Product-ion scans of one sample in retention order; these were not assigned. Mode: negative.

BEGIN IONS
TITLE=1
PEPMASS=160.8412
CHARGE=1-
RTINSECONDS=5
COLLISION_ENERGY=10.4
116.9242 33
118.9174 63
119.0422 29
120.9378 28
125.8612 65
143.8664 100
END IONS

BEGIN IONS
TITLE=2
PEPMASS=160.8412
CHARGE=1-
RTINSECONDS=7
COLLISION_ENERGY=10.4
118.0316 45
124.8869 6
143.8662 37
160.8409 100
END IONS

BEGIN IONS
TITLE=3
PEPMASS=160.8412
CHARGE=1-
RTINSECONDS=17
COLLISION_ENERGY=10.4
117.9392 87
118.9890 100
END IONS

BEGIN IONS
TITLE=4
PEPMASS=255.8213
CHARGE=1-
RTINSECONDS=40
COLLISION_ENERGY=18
100.9429 41
108.9729 16
112.9672 48
116.9770 61
120.9460 15
138.9638 74
149.9093 89
175.0082 47
175.0472 41
196.0079 100
201.8335 15
206.0427 32
208.9568 58
210.9498 39
212.9521 34
219.8513 53
236.9888 19
END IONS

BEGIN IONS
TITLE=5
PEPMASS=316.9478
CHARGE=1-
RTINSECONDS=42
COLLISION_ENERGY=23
112.9851 100
113.9824 4
114.9833 4
180.9749 3
END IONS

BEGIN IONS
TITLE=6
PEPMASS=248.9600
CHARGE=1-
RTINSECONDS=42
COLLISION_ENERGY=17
112.9851 100
113.0116 3
205.0443 9
END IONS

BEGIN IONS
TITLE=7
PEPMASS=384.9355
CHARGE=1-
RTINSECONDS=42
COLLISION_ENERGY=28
112.9844 100
113.9873 5
182.9479 2
END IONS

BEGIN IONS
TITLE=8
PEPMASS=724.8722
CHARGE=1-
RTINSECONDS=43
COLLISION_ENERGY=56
112.9853 100
180.9713 5
248.9602 2
END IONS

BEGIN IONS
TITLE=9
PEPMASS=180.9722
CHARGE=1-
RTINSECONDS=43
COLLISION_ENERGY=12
112.9820 100
END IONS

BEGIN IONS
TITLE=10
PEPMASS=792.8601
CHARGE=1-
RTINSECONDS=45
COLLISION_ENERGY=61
112.9847 100
180.9733 10
248.9397 3
248.9615 6
END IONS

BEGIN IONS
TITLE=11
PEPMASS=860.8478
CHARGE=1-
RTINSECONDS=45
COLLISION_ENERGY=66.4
112.9850 100
113.9897 2
180.9724 11
248.9303 2
248.9609 7
END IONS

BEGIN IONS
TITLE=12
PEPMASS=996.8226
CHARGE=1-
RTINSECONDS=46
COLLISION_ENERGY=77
112.9843 100
113.9897 2
180.9713 19
248.9587 18
316.9474 3
END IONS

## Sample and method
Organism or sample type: Homo sapiens
Instrument: Agilent 6550 QTOF
Preparation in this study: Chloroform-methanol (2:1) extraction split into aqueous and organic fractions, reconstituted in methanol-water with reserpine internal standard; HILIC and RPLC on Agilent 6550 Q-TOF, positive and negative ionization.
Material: follicular fluid
Clinical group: unexplained infertility
Method: HILIC negative mode
This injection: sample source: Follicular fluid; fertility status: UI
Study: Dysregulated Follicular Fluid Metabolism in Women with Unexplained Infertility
